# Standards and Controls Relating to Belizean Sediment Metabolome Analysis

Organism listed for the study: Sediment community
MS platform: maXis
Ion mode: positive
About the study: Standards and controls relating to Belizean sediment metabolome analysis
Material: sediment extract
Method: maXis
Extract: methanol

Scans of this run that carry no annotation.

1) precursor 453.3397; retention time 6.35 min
97.0974, 9 / 124.0794, 9 / 125.0574, 9 / 133.0835, 19 / 145.0875, 14 / 187.0749, 9 / 196.0921, 8 / 259.2348, 12
283.1005, 8 / 283.1852, 9 / 287.1113, 10 / 298.0668, 9 / 328.1430, 9 / 340.7196, 9 / 358.8938, 11 / 368.1244, 9
387.1761, 8 / 391.1833, 12 / 410.1909, 11 / 412.0219, 9 / 419.1863, 9 / 453.3448, 100

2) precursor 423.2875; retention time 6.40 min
119.0384, 6 / 133.0587, 5 / 137.9781, 7 / 151.0209, 5 / 165.0038, 8 / 179.0349, 8 / 218.9095, 7 / 240.2321, 100
241.2339, 14 / 255.1467, 9 / 257.1201, 8 / 325.0838, 5 / 353.1337, 10 / 370.1475, 10 / 371.1485, 5 / 375.1609, 8
381.1224, 5 / 399.0590, 8 / 403.2624, 9 / 409.1372, 7 / 409.3118, 5 / 423.2907, 62

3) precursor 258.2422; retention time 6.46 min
123.0192, 1 / 140.0633, 2 / 158.9916, 3 / 180.0308, 1 / 181.1600, 1 / 191.0697, 1 / 198.2197, 22 / 199.2226, 3
201.2103, 1 / 202.0967, 1 / 213.9727, 2 / 231.9451, 1 / 240.0057, 1 / 258.2434, 100

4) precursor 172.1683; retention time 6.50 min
115.0735, 5 / 128.1069, 5 / 130.0928, 4 / 131.9146, 6 / 131.9323, 7 / 132.0026, 3 / 139.0725, 3 / 147.9473, 8
150.0117, 10 / 172.1683, 100

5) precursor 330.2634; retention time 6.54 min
116.0692, 10 / 270.2427, 31 / 271.2455, 5 / 330.2637, 100

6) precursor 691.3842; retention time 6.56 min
157.0801, 10 / 163.0707, 16 / 177.0871, 79 / 178.0845, 12 / 207.0995, 100 / 208.1011, 12 / 237.1084, 9 / 239.1222, 19
253.1538, 7 / 269.1366, 8 / 283.1510, 70 / 284.1552, 15 / 301.1602, 10 / 315.1724, 12 / 345.1842, 8 / 347.2021, 12
359.2053, 34 / 360.2053, 10 / 521.2784, 8 / 597.3204, 28 / 627.3321, 10 / 659.3625, 26

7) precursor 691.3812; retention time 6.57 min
163.0673, 14 / 177.0861, 100 / 187.0968, 8 / 207.0678, 7 / 207.0967, 75 / 208.1002, 18 / 237.1137, 8 / 253.1363, 9
269.1316, 10 / 283.1502, 48 / 315.1830, 13 / 345.1837, 22 / 359.2032, 36 / 363.1773, 7 / 551.2716, 9 / 597.3168, 18
598.3176, 9 / 627.3348, 18 / 628.3510, 10 / 629.3420, 8 / 630.3564, 10 / 659.3584, 15

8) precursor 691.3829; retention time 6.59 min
163.0730, 13 / 177.0881, 58 / 207.0973, 67 / 208.1122, 16 / 225.1063, 10 / 239.1276, 14 / 253.1387, 15 / 283.1497, 64
315.1769, 36 / 329.1890, 13 / 345.1784, 20 / 359.2022, 100 / 363.1968, 15 / 377.2151, 15 / 578.3347, 11 / 597.3147, 23
627.3109, 16 / 628.3231, 14 / 629.3413, 11 / 659.3568, 32 / 660.3607, 12 / 673.3773, 20

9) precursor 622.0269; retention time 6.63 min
80.9459, 7 / 89.0564, 11 / 133.0652, 7 / 143.0082, 7 / 177.1125, 12 / 190.1185, 9 / 203.0930, 11 / 228.2817, 12
274.9239, 11 / 304.6848, 8 / 317.1786, 9 / 395.2289, 9 / 404.1383, 8 / 416.9433, 8 / 417.9745, 7 / 418.8070, 8
422.4976, 9 / 540.0016, 9 / 566.0901, 7 / 572.0896, 7 / 615.2740, 9 / 622.0316, 100

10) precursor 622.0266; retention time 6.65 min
80.0538, 10 / 125.9868, 6 / 137.1006, 7 / 141.0875, 7 / 142.9875, 7 / 143.1146, 6 / 146.0969, 7 / 177.1096, 7
189.0598, 6 / 200.0475, 8 / 221.1288, 6 / 228.2675, 8 / 228.9109, 6 / 243.9382, 6 / 254.1423, 6 / 275.2371, 7
336.6860, 10 / 413.9799, 6 / 450.1088, 6 / 530.1346, 8 / 596.0219, 8 / 622.0302, 100

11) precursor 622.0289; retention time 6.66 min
86.0927, 7 / 127.0710, 6 / 133.0839, 12 / 144.0755, 7 / 154.0478, 6 / 220.9579, 7 / 228.2657, 12 / 268.9841, 6
324.7752, 6 / 413.2194, 7 / 452.1641, 6 / 455.1340, 6 / 456.1155, 5 / 507.7093, 6 / 522.8920, 6 / 540.0070, 6
597.9503, 6 / 616.8982, 8 / 617.4951, 6 / 617.5467, 7 / 619.3881, 7 / 622.0297, 100

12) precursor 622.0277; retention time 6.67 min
87.0366, 8 / 89.0607, 15 / 90.0594, 7 / 124.0376, 10 / 202.0974, 8 / 204.7794, 10 / 228.2729, 10 / 287.9497, 10
289.1302, 7 / 293.1856, 11 / 330.9353, 9 / 455.1954, 8 / 494.2261, 8 / 518.8771, 9 / 533.0651, 10 / 540.0226, 11
541.9901, 10 / 605.0163, 9 / 606.3053, 8 / 614.3346, 10 / 619.1131, 10 / 622.0302, 100

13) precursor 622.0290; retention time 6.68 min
102.0665, 28 / 111.0712, 8 / 133.0829, 19 / 146.0919, 9 / 166.0878, 8 / 168.1063, 14 / 175.0993, 8 / 185.9793, 8
204.7731, 10 / 222.1483, 7 / 243.9429, 11 / 269.9377, 12 / 288.9359, 13 / 453.4813, 10 / 497.1216, 8 / 522.2046, 8
529.7159, 8 / 558.0258, 8 / 586.0267, 9 / 608.6767, 10 / 613.6096, 10 / 622.0274, 100

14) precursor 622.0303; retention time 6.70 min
82.9420, 8 / 102.0673, 14 / 111.0670, 12 / 133.0861, 11 / 168.1056, 9 / 177.1150, 10 / 190.1237, 10 / 242.9196, 12
245.9386, 8 / 276.9364, 8 / 290.9052, 10 / 313.8470, 13 / 326.8426, 9 / 329.0233, 10 / 335.9540, 13 / 394.7801, 9
432.3685, 8 / 440.1841, 8 / 477.9866, 8 / 582.1007, 11 / 604.9780, 9 / 622.0308, 100

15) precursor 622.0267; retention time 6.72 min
124.0779, 12 / 133.0872, 8 / 146.0929, 11 / 203.0507, 7 / 208.9599, 7 / 215.0656, 11 / 237.1502, 7 / 240.2674, 8
245.9225, 12 / 273.0671, 9 / 274.9335, 13 / 349.9551, 8 / 393.9640, 13 / 432.3703, 8 / 467.1499, 14 / 499.9993, 11
558.0142, 10 / 586.0822, 10 / 589.9482, 9 / 598.3025, 8 / 619.3754, 9 / 622.0282, 100

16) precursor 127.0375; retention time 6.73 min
84.9590, 12 / 109.0263, 5 / 127.0367, 100

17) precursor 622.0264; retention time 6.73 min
114.9401, 6 / 129.0655, 9 / 139.0376, 6 / 173.0906, 7 / 188.1030, 8 / 235.9921, 6 / 274.9308, 9 / 281.0684, 9
306.1624, 8 / 355.2156, 6 / 394.7355, 6 / 419.1062, 6 / 427.9919, 11 / 451.6853, 6 / 518.8098, 9 / 585.0056, 8
587.0359, 7 / 602.2813, 10 / 619.2952, 9 / 619.4014, 8 / 620.1982, 6 / 622.0286, 100

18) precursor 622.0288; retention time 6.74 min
117.0873, 8 / 141.0848, 7 / 190.1168, 5 / 219.1129, 7 / 244.9390, 5 / 297.6805, 5 / 307.1401, 5 / 353.2242, 5
387.2344, 6 / 393.9847, 6 / 406.7213, 5 / 432.3612, 5 / 455.2380, 8 / 464.0214, 5 / 494.0248, 5 / 513.9300, 5
540.0043, 14 / 573.1515, 7 / 599.2036, 5 / 618.9932, 6 / 620.2693, 5 / 622.0286, 100

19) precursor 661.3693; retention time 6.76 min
80.0539, 10 / 124.0784, 9 / 125.0183, 7 / 163.0676, 9 / 177.0870, 40 / 185.0976, 5 / 207.0975, 50 / 209.1154, 10
253.1347, 17 / 283.1503, 85 / 284.1579, 17 / 289.1779, 5 / 301.1630, 10 / 315.1754, 100 / 316.1803, 18 / 343.9637, 7
451.2282, 6 / 467.1930, 6 / 515.0485, 8 / 556.9233, 6 / 599.1974, 7 / 617.8626, 7

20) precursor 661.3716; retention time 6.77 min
93.0660, 4 / 117.0677, 4 / 133.0838, 11 / 146.0928, 6 / 155.0827, 4 / 168.1061, 4 / 177.0871, 50 / 178.0884, 7
199.1291, 4 / 201.0647, 5 / 207.1004, 62 / 208.0944, 5 / 283.1508, 100 / 284.1487, 11 / 301.1581, 8 / 315.1801, 60
316.1718, 14 / 329.1235, 7 / 394.1817, 4 / 456.2487, 5 / 629.3605, 5 / 658.2885, 6

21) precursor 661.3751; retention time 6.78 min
101.0054, 4 / 133.0881, 4 / 177.0888, 63 / 178.1180, 5 / 185.7799, 5 / 207.0971, 54 / 208.1050, 6 / 227.1265, 4
239.1193, 7 / 253.1420, 7 / 283.1507, 99 / 284.1589, 12 / 315.1775, 100 / 316.1838, 19 / 359.2006, 6 / 401.4751, 7
502.3165, 4 / 515.6796, 4 / 516.7216, 4 / 610.7281, 5 / 644.0892, 4 / 645.9497, 5

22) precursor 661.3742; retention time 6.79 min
83.0250, 4 / 127.1210, 4 / 155.0846, 7 / 165.0880, 4 / 177.0884, 36 / 177.1125, 7 / 178.0885, 10 / 206.0856, 6
207.0971, 55 / 208.1020, 10 / 283.1487, 100 / 284.1086, 4 / 284.1509, 11 / 291.1364, 5 / 301.1677, 13 / 315.1773, 91
316.1795, 19 / 329.1190, 4 / 492.1898, 4 / 582.2948, 4 / 586.3164, 4 / 626.3034, 5

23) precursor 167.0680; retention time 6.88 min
84.9587, 6 / 84.9944, 2 / 95.0479, 9 / 121.0272, 7 / 123.0810, 3 / 124.0837, 6 / 125.0696, 3 / 125.9841, 5
139.1201, 3 / 143.9970, 10 / 149.0573, 12 / 150.0612, 3 / 151.1088, 3 / 167.0703, 100

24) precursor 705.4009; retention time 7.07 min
133.0864, 5 / 139.0672, 6 / 172.1183, 5 / 177.0871, 88 / 199.1233, 5 / 203.0739, 5 / 207.0964, 100 / 208.1026, 21
253.1390, 6 / 283.1491, 66 / 284.1473, 10 / 329.1931, 5 / 359.2042, 62 / 360.2228, 6 / 374.1277, 5 / 378.2133, 7
420.3003, 6 / 458.2894, 5 / 494.0136, 5 / 663.7825, 5 / 673.3728, 26 / 674.3829, 7

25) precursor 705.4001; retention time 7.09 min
124.0796, 4 / 148.0603, 3 / 163.0712, 5 / 177.0877, 75 / 184.1185, 3 / 207.0980, 100 / 208.1003, 10 / 222.1185, 3
283.1526, 68 / 284.1588, 6 / 285.0127, 3 / 285.1594, 4 / 359.2008, 46 / 360.2033, 9 / 361.2110, 4 / 377.2200, 8
401.2561, 3 / 437.1851, 3 / 673.3747, 26 / 674.3761, 12 / 702.2188, 3 / 702.5093, 3

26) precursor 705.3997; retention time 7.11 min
133.0810, 4 / 177.0869, 87 / 178.0910, 9 / 207.0983, 59 / 208.0951, 3 / 221.1443, 4 / 223.1275, 5 / 253.1348, 6
283.1491, 79 / 284.1584, 11 / 285.1572, 4 / 345.0853, 3 / 359.2018, 100 / 359.2425, 4 / 360.2066, 19 / 377.2160, 11
565.1990, 3 / 655.2883, 3 / 673.3727, 57 / 674.3794, 15 / 675.3900, 6 / 703.4175, 3

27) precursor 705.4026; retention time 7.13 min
102.0635, 14 / 155.0675, 12 / 163.0736, 10 / 173.0761, 10 / 177.0881, 83 / 207.0983, 100 / 208.1063, 21 / 219.0780, 17
221.1422, 12 / 253.1382, 15 / 283.1513, 64 / 284.1458, 29 / 299.0658, 10 / 301.1676, 14 / 347.2063, 10 / 359.2086, 88
377.2163, 12 / 554.2397, 11 / 671.5027, 11 / 673.3080, 13 / 673.3771, 23 / 674.3800, 25

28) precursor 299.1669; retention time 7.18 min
85.1013, 20 / 95.0845, 11 / 105.0704, 18 / 109.0972, 15 / 135.1095, 11 / 136.0352, 10 / 151.0701, 10 / 154.9655, 9
197.1244, 15 / 211.1425, 18 / 217.8552, 9 / 222.1202, 9 / 239.2192, 11 / 247.0980, 27 / 254.1992, 11 / 270.9756, 11
279.1059, 13 / 280.1995, 13 / 283.1644, 12 / 297.2388, 17 / 297.2619, 13 / 299.1678, 100

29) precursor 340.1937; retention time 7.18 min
93.0650, 6 / 122.0503, 6 / 149.0927, 7 / 152.0230, 6 / 173.0803, 7 / 195.1212, 6 / 237.0305, 7 / 245.2084, 11
247.1620, 8 / 260.9486, 7 / 269.1214, 7 / 278.1602, 6 / 282.1591, 7 / 299.1664, 72 / 300.1705, 13 / 317.1771, 100
318.1804, 9 / 319.0604, 6 / 321.2686, 11 / 322.2440, 10 / 325.2372, 10 / 333.0172, 6

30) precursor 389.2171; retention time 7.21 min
111.0454, 11 / 143.0684, 36 / 161.0639, 9 / 164.9072, 10 / 197.1854, 7 / 228.9656, 9 / 229.1391, 100 / 230.1617, 8
250.0933, 9 / 254.0967, 10 / 271.1852, 8 / 285.1820, 17 / 296.2018, 8 / 328.0809, 9 / 353.0705, 9 / 355.1655, 8
357.1839, 10 / 365.0250, 7 / 378.1334, 7 / 387.1988, 10 / 387.2218, 12 / 387.2680, 29

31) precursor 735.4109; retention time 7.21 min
85.1016, 10 / 177.0854, 100 / 178.0869, 10 / 207.0985, 72 / 208.0882, 11 / 283.1489, 81 / 284.1559, 16 / 313.1621, 10
343.1297, 13 / 359.2028, 91 / 360.2059, 16 / 373.1092, 10 / 469.3756, 10 / 476.8518, 9 / 545.2664, 10 / 586.0049, 8
616.7320, 11 / 667.2717, 11 / 676.3858, 9 / 703.3862, 43 / 704.4180, 10 / 732.1277, 10

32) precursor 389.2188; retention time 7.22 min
111.0417, 8 / 111.0579, 9 / 143.0709, 22 / 161.0821, 8 / 177.0820, 6 / 186.8358, 7 / 197.1152, 9 / 205.1004, 7
225.0250, 8 / 229.1427, 100 / 230.1407, 12 / 230.1724, 11 / 247.0671, 6 / 247.1577, 6 / 252.0856, 8 / 278.9712, 6
298.1431, 7 / 329.1873, 6 / 336.3033, 6 / 357.2024, 10 / 369.1581, 6 / 387.2701, 63

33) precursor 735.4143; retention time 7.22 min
155.0975, 11 / 177.0855, 100 / 200.1279, 11 / 207.0964, 62 / 216.0479, 14 / 219.0654, 8 / 253.1395, 13 / 265.1674, 8
283.1492, 73 / 284.1536, 8 / 309.2141, 9 / 313.1553, 14 / 334.7065, 12 / 359.2034, 64 / 359.2504, 8 / 390.2144, 10
400.9407, 9 / 471.0604, 9 / 494.1338, 9 / 703.3913, 41 / 704.3568, 14 / 708.0539, 8

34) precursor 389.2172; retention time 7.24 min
97.0688, 4 / 115.0753, 4 / 116.0795, 4 / 143.0683, 15 / 155.1445, 4 / 162.0722, 4 / 169.1252, 3 / 177.0911, 4
195.1066, 3 / 197.1880, 4 / 199.0945, 3 / 207.0418, 3 / 211.2012, 7 / 229.1428, 100 / 230.1513, 10 / 303.1490, 4
328.1476, 4 / 337.1383, 4 / 338.1188, 4 / 357.2181, 4 / 387.2709, 44 / 389.2175, 6

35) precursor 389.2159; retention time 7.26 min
86.0757, 9 / 135.0823, 8 / 143.0709, 20 / 177.0806, 7 / 191.1487, 13 / 194.8573, 7 / 198.8683, 12 / 212.1351, 11
229.1434, 100 / 230.1506, 17 / 240.9555, 7 / 250.1380, 7 / 251.1328, 8 / 284.2961, 16 / 321.2036, 8 / 345.2065, 9
349.1209, 7 / 352.8599, 7 / 358.1912, 7 / 364.1410, 9 / 381.2628, 12 / 387.2699, 77

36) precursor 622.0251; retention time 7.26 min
89.0596, 7 / 128.1184, 6 / 249.0402, 6 / 265.1609, 6 / 272.9256, 5 / 281.0947, 6 / 288.9319, 5 / 321.1565, 8
400.1765, 6 / 413.9769, 6 / 427.1000, 7 / 432.1035, 6 / 458.0560, 6 / 539.6546, 6 / 539.9974, 20 / 557.9914, 5
558.0469, 7 / 566.7548, 6 / 576.1212, 9 / 605.2888, 5 / 618.9178, 6 / 622.0245, 100

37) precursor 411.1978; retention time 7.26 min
85.0970, 5 / 89.0593, 12 / 134.0909, 5 / 177.1173, 6 / 203.0774, 4 / 212.9314, 4 / 215.1993, 4 / 216.1446, 7
234.0733, 5 / 304.0320, 9 / 309.1089, 4 / 319.9911, 4 / 331.1919, 4 / 350.0193, 4 / 361.3248, 7 / 364.7788, 5
380.9286, 6 / 386.1811, 4 / 403.7750, 9 / 409.1955, 7 / 409.3180, 9 / 411.1966, 100

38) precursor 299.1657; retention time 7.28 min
85.0996, 43 / 105.0676, 9 / 111.0793, 13 / 145.0938, 14 / 153.9178, 11 / 188.9550, 14 / 199.0421, 9 / 239.1513, 14
265.1677, 13 / 279.2285, 7 / 281.1518, 10 / 297.1567, 8 / 297.2365, 14 / 299.1674, 100

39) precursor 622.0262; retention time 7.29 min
133.0963, 10 / 199.0375, 6 / 220.0560, 8 / 270.9088, 7 / 276.9274, 6 / 321.1524, 20 / 322.1502, 6 / 323.1449, 6
339.1831, 8 / 349.9676, 6 / 355.1281, 5 / 396.0394, 7 / 413.9858, 10 / 415.2430, 7 / 457.2919, 9 / 482.7145, 9
539.2754, 6 / 540.0049, 15 / 556.2738, 6 / 583.1078, 5 / 589.1901, 6 / 622.0283, 100

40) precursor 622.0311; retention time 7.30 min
123.0801, 5 / 267.9390, 5 / 269.9563, 5 / 271.9106, 5 / 289.9427, 5 / 321.1493, 11 / 339.1520, 11 / 377.2079, 6
411.9787, 4 / 415.2559, 4 / 450.7838, 4 / 491.3036, 5 / 521.6774, 5 / 535.1876, 4 / 551.1666, 4 / 563.5525, 9
568.9463, 4 / 586.1375, 4 / 601.1499, 8 / 620.3658, 5 / 620.3930, 8 / 622.0275, 100

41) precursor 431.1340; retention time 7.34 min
154.9615, 8 / 163.0351, 18 / 192.9941, 10 / 204.9938, 9 / 207.0630, 100 / 217.0067, 10 / 224.1313, 8 / 235.1289, 8
269.0206, 8 / 295.0197, 9 / 309.1524, 8 / 331.1097, 10 / 339.0535, 9 / 344.1356, 8 / 350.8759, 9 / 378.0844, 10
391.1419, 9 / 394.9595, 11 / 396.7326, 16 / 411.0431, 7 / 413.1655, 10 / 429.2661, 9

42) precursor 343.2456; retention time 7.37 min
117.0350, 3 / 135.0401, 3 / 137.0144, 2 / 147.0824, 4 / 149.0605, 4 / 169.0833, 3 / 199.9583, 3 / 201.0862, 3
205.0940, 3 / 237.1048, 3 / 267.1374, 2 / 275.1665, 5 / 281.1205, 3 / 291.2357, 3 / 301.1700, 4 / 303.2609, 2
318.1773, 3 / 318.9781, 3 / 320.2156, 4 / 322.9502, 5 / 323.2550, 2 / 343.2465, 100

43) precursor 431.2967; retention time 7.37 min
106.0310, 5 / 133.0802, 6 / 163.0391, 5 / 185.1340, 6 / 207.0674, 14 / 217.0508, 6 / 230.7785, 4 / 257.1364, 4
285.2939, 5 / 294.1450, 4 / 296.9552, 5 / 302.0218, 6 / 309.1448, 4 / 321.1052, 4 / 335.1956, 4 / 352.1301, 4
358.8443, 5 / 366.0896, 5 / 408.6588, 4 / 411.2188, 4 / 429.1427, 4 / 431.2975, 100

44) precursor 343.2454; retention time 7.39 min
145.0055, 4 / 153.0128, 4 / 161.1302, 5 / 187.0390, 4 / 196.0796, 5 / 221.0143, 8 / 223.0988, 4 / 225.1106, 4
257.1895, 4 / 273.9879, 4 / 281.2504, 6 / 292.0953, 4 / 294.9636, 4 / 300.1691, 7 / 301.1600, 4 / 307.0739, 4
317.1498, 4 / 318.1750, 5 / 325.2573, 5 / 340.7167, 6 / 341.1099, 4 / 343.2454, 100

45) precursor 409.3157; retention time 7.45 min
85.0979, 5 / 89.0567, 51 / 99.0416, 6 / 127.1482, 18 / 133.0846, 17 / 139.0121, 5 / 146.9318, 5 / 161.1166, 5
177.1119, 20 / 178.1170, 5 / 215.2008, 25 / 221.1382, 14 / 239.1393, 7 / 240.1518, 5 / 259.2465, 14 / 265.1740, 7
283.1754, 22 / 315.1814, 5 / 322.2664, 5 / 367.0374, 6 / 387.2117, 5 / 409.3174, 100

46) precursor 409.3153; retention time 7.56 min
85.0995, 7 / 89.0579, 43 / 90.0624, 3 / 117.0890, 3 / 127.1488, 7 / 133.0844, 57 / 134.0885, 2 / 135.0948, 2
171.1735, 9 / 177.1115, 25 / 195.1207, 5 / 215.1995, 19 / 216.2009, 3 / 221.1365, 8 / 239.1518, 3 / 259.2287, 9
265.1639, 4 / 283.1749, 66 / 284.1761, 8 / 321.2609, 3 / 365.2913, 4 / 409.3168, 100

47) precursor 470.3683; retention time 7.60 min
85.0997, 4 / 89.0583, 26 / 127.1469, 3 / 133.0843, 21 / 171.1733, 4 / 177.1115, 10 / 215.2000, 7 / 221.1384, 3
259.2276, 6 / 265.1638, 2 / 327.1986, 12 / 328.2053, 2 / 409.3115, 3 / 453.3421, 89 / 454.3467, 19 / 455.3470, 3
470.3687, 100

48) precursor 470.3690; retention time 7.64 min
85.0999, 5 / 89.0582, 23 / 127.1461, 2 / 133.0843, 21 / 171.1735, 4 / 177.1105, 8 / 215.2002, 5 / 221.1392, 3
259.2242, 5 / 327.2004, 11 / 453.3427, 96 / 454.3454, 18 / 455.3479, 3 / 470.3686, 100

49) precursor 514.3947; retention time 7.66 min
85.1001, 2 / 89.0584, 16 / 127.1460, 2 / 133.0845, 13 / 171.1722, 3 / 177.1111, 6 / 215.2001, 4 / 221.1369, 3
259.2276, 3 / 265.1617, 1 / 371.2252, 4 / 497.3680, 56 / 498.3705, 12 / 499.3761, 2 / 514.3947, 100

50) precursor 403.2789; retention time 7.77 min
80.0530, 14 / 85.1003, 16 / 89.0583, 98 / 102.0659, 25 / 124.0794, 18 / 127.1459, 5 / 133.0845, 100 / 134.0887, 6
146.0930, 13 / 155.0979, 49 / 168.1054, 9 / 171.1711, 7 / 177.1109, 82 / 199.1242, 27 / 215.1994, 7 / 221.1378, 22
243.1514, 10 / 265.1632, 7 / 340.2078, 18 / 340.7075, 6 / 371.2298, 6 / 401.2851, 15

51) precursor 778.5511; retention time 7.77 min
85.0992, 3 / 87.0425, 2 / 89.0577, 17 / 90.0610, 2 / 117.0892, 1 / 127.1455, 2 / 131.0690, 1 / 133.0840, 12
134.0853, 1 / 135.1034, 1 / 171.1756, 3 / 177.1107, 4 / 178.1416, 1 / 259.2237, 1 / 309.1982, 1 / 353.2182, 1
397.2402, 1 / 441.2657, 1 / 462.7104, 1 / 761.5254, 9 / 762.5296, 3 / 778.5508, 100

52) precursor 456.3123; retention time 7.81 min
85.0985, 17 / 89.0579, 100 / 90.0617, 12 / 127.1485, 18 / 133.0857, 90 / 144.0744, 10 / 166.0894, 27 / 171.1764, 19
177.1096, 54 / 188.1018, 30 / 199.1238, 25 / 215.2000, 13 / 221.1403, 33 / 232.1335, 18 / 243.1509, 27 / 251.1725, 11
333.1801, 9 / 375.1958, 11 / 384.2329, 40 / 384.7347, 11 / 395.2289, 37 / 447.3027, 14

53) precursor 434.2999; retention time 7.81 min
80.0538, 21 / 89.0577, 100 / 133.0838, 86 / 155.0975, 37 / 166.0895, 22 / 171.1751, 23 / 177.1115, 58 / 188.1016, 24
199.1270, 34 / 210.1165, 31 / 221.1374, 32 / 232.1227, 22 / 243.1483, 23 / 254.1484, 16 / 265.1664, 14 / 276.1544, 19
362.2230, 38 / 362.7202, 21 / 373.2116, 16 / 427.2231, 17 / 432.2965, 18 / 434.2995, 25

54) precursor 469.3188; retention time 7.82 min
85.0997, 19 / 87.0419, 11 / 89.0583, 100 / 102.0666, 17 / 124.0786, 10 / 127.1483, 10 / 133.0847, 92 / 146.0926, 18
155.0979, 40 / 171.1758, 9 / 177.1113, 87 / 199.1239, 40 / 215.2002, 13 / 221.1373, 57 / 243.1527, 20 / 265.1646, 11
309.1900, 8 / 406.2494, 15 / 426.2150, 8 / 458.2944, 14 / 458.7975, 9 / 467.3559, 17

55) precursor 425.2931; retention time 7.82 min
80.0537, 10 / 85.0989, 13 / 89.0581, 100 / 133.0846, 100 / 141.1681, 6 / 146.0940, 6 / 155.0983, 45 / 177.1117, 54
178.1135, 11 / 199.1252, 28 / 208.1231, 7 / 215.2024, 6 / 221.1368, 19 / 229.2108, 8 / 243.1472, 9 / 265.1652, 8
283.1746, 22 / 362.2217, 12 / 362.7230, 10 / 409.3139, 11 / 414.2691, 7 / 423.3316, 29

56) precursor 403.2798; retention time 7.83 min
85.0975, 5 / 89.0582, 14 / 102.0671, 5 / 124.0813, 4 / 133.0862, 13 / 146.0923, 3 / 155.0982, 9 / 177.1098, 9
221.1375, 3 / 221.1536, 3 / 243.1558, 2 / 340.2155, 4 / 401.2859, 100

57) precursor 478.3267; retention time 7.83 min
85.1004, 20 / 89.0579, 100 / 133.0838, 55 / 134.0886, 14 / 155.0933, 13 / 171.1760, 13 / 177.1127, 48 / 188.1017, 22
210.1163, 23 / 221.1361, 43 / 229.1601, 20 / 232.1293, 14 / 243.1516, 22 / 254.1418, 22 / 265.1639, 23 / 295.1989, 15
387.1628, 14 / 417.2364, 34 / 426.2211, 20 / 454.2062, 26 / 475.3212, 41 / 476.3050, 24

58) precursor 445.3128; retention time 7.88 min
80.0566, 5 / 85.0993, 4 / 89.0581, 14 / 102.0674, 5 / 124.0790, 6 / 133.0857, 13 / 155.0975, 3 / 171.1700, 5
177.1080, 9 / 199.1270, 6 / 200.1142, 3 / 210.1141, 3 / 221.1386, 6 / 296.1844, 3 / 340.7253, 3 / 365.1500, 3
383.1566, 4 / 426.2175, 4 / 437.1835, 6 / 438.1908, 3 / 442.1931, 4 / 445.3132, 100

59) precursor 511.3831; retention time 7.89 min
85.0989, 16 / 89.0577, 36 / 99.1173, 6 / 117.0874, 6 / 133.0857, 45 / 134.0881, 8 / 139.1494, 5 / 141.1641, 15
144.0745, 8 / 171.1756, 5 / 177.1127, 38 / 185.1916, 8 / 199.1294, 5 / 221.1414, 13 / 229.2164, 13 / 273.2437, 8
309.1962, 5 / 317.2758, 10 / 371.2268, 26 / 372.2342, 5 / 463.2043, 5 / 511.3837, 100

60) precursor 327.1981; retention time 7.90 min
85.0942, 6 / 85.1068, 7 / 91.0517, 8 / 99.1166, 4 / 103.0522, 4 / 105.0739, 4 / 119.0851, 4 / 136.0477, 4
147.0780, 4 / 162.1320, 4 / 168.0248, 4 / 169.0330, 4 / 169.1189, 4 / 173.1285, 5 / 181.1592, 4 / 185.0316, 9
199.0341, 4 / 210.1074, 4 / 296.2605, 8 / 309.1908, 7 / 325.2278, 5 / 327.1990, 100

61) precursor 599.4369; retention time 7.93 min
85.0985, 9 / 87.0445, 5 / 89.0577, 27 / 131.0666, 4 / 132.1021, 4 / 133.0829, 51 / 141.1633, 9 / 168.1024, 4
175.0962, 4 / 177.0399, 3 / 177.1111, 30 / 185.1933, 6 / 221.1402, 15 / 229.2138, 13 / 265.1469, 5 / 273.2423, 13
317.2742, 5 / 371.2398, 5 / 379.3052, 4 / 459.2719, 14 / 555.4122, 4 / 599.4359, 100

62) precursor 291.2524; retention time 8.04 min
83.0816, 3 / 85.0992, 24 / 86.1045, 2 / 89.0579, 69 / 99.1137, 4 / 107.0686, 6 / 133.0864, 25 / 141.1634, 11
151.0953, 100 / 152.0954, 5 / 153.0986, 3 / 185.1894, 4 / 229.2126, 5 / 291.2525, 55

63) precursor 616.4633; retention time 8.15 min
85.0995, 4 / 87.0421, 1 / 89.0581, 13 / 90.0611, 1 / 99.1156, 1 / 117.0892, 1 / 133.0846, 11 / 134.0887, 1
141.1629, 2 / 177.1114, 6 / 178.1121, 1 / 221.1374, 2 / 229.2165, 2 / 265.1646, 1 / 273.2410, 2 / 309.1870, 1
459.2792, 2 / 555.4082, 1 / 599.4379, 22 / 600.4391, 7 / 601.4406, 1 / 616.4631, 100
